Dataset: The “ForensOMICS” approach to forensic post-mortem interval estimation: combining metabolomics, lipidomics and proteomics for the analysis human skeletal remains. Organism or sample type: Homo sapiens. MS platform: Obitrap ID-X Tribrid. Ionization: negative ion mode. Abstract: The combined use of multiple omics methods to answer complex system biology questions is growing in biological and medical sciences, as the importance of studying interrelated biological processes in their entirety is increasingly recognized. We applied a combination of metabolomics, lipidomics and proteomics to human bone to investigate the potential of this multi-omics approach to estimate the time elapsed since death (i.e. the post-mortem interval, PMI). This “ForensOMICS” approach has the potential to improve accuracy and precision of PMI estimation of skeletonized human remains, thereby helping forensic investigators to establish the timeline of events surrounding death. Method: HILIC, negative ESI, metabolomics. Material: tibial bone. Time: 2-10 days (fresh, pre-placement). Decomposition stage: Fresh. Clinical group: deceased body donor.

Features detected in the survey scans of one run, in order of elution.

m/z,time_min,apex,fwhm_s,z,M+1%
981.768,11.28,2.9e4,18,-,-
825.584,11.29,1.3e5,25,-,-
606.322,11.29,4.5e4,27,-,-
856.559,11.29,4.0e4,17,-,-
574.846,11.29,4.0e4,52,-,-
936.696,11.29,3.9e4,22,-,-
1077.835,11.29,3.7e4,20,-,-
916.669,11.29,3.4e4,24,-,-
835.651,11.29,3.3e4,54,-,-
852.602,11.29,3.3e4,18,1,68
821.740,11.29,2.9e4,6,-,-
845.633,11.30,5.1e4,24,-,-
944.620,11.30,5.0e4,24,-,-
993.634,11.30,3.3e4,20,-,-
496.831,11.30,3.3e4,9,-,-
865.586,11.31,1.3e5,86,-,-
919.597,11.31,1.1e5,41,1,73
945.644,11.31,8.6e4,21,-,-
828.584,11.31,5.9e4,16,-,-
987.692,11.31,4.7e4,16,1,71
780.822,11.31,4.6e4,61,-,-
649.370,11.31,4.2e4,29,-,-
720.407,11.31,4.1e4,35,-,-
1034.675,11.31,4.1e4,13,-,-
857.557,11.31,3.6e4,19,-,-
1086.744,11.31,3.4e4,7,1,85
782.575,11.31,3.2e4,10,-,-
822.610,11.32,1.2e5,49,-,-
910.679,11.32,1.1e5,24,-,-
394.261,11.32,9.3e4,63,1,26
820.735,11.32,6.7e4,5,-,-
991.636,11.32,4.8e4,14,-,-
824.617,11.32,4.7e4,24,-,-
484.328,11.32,3.6e4,43,-,-
1049.796,11.32,3.3e4,16,-,-
439.281,11.33,9.0e4,35,-,-
508.347,11.33,8.4e4,51,-,-
370.242,11.33,5.6e4,64,-,-
834.754,11.33,5.3e4,5,1,58
855.557,11.33,5.3e4,30,-,-
846.751,11.34,7.6e4,6,-,-
409.289,11.34,4.2e4,30,-,-
628.871,11.34,3.8e4,76,-,-
827.583,11.35,8.5e4,33,-,-
648.368,11.35,7.5e4,42,-,-
894.649,11.35,6.3e4,20,1,70
921.598,11.35,4.5e4,25,-,-
1091.843,11.35,4.1e4,13,1,77
911.677,11.36,9.3e4,27,1,62
946.648,11.36,5.5e4,15,1,57
772.692,11.36,3.0e4,5,-,-
582.878,11.37,1.5e5,82,-,-
823.616,11.37,9.6e4,30,-,-
712.835,11.37,7.4e4,71,-,-
430.858,11.37,6.0e4,81,-,-
500.848,11.37,3.5e4,60,-,-
937.699,11.37,3.0e4,21,-,-
436.875,11.38,1.3e5,84,-,-
650.865,11.38,9.6e4,78,-,-
782.721,11.38,4.9e4,5,1,61
706.817,11.38,4.2e4,71,-,-
992.636,11.38,3.9e4,28,-,-
550.857,11.38,3.5e4,16,-,-
774.804,11.38,3.1e4,43,-,-
802.703,11.38,2.9e4,4,-,-
578.866,11.39,5.8e4,64,-,-
681.505,11.39,4.1e4,30,-,-
718.853,11.39,5.5e4,74,-,-
646.853,11.42,3.9e4,39,-,-
644.848,11.45,1.2e5,81,-,-
750.695,11.46,3.4e4,4,1,74
364.876,11.48,2.9e4,42,-,-
570.843,11.49,5.0e4,85,-,-
520.908,11.50,1.0e5,83,-,-
566.832,11.50,7.4e4,64,-,-
498.845,11.50,6.4e4,75,-,-
630.807,11.50,3.5e4,62,-,-
452.920,11.51,1.5e5,91,-,-
438.872,11.51,5.1e4,42,-,-
432.863,11.51,3.5e4,24,-,-
492.896,11.54,6.5e4,88,-,-
812.723,11.55,4.3e4,3,1,48
838.738,11.56,4.7e4,5,1,80
796.736,11.63,5.2e4,6,1,57
358.859,11.63,4.1e4,64,-,-
752.710,11.63,4.0e4,5,1,55
462.877,11.64,3.0e4,46,-,-
441.278,11.71,3.7e4,12,-,-
510.879,11.72,7.4e4,72,-,-
411.268,11.72,6.5e4,17,1,26
440.284,11.72,3.6e4,13,-,-
376.902,11.72,3.2e4,54,-,-
825.583,11.74,1.3e5,14,-,-
776.811,11.74,4.0e4,15,-,-
484.328,11.74,3.7e4,12,-,-
992.637,11.74,2.9e4,13,-,-
1091.843,11.75,3.9e4,10,-,-
980.760,11.75,3.2e4,10,-,-
947.649,11.75,3.0e4,7,-,-
910.680,11.76,1.1e5,13,-,-
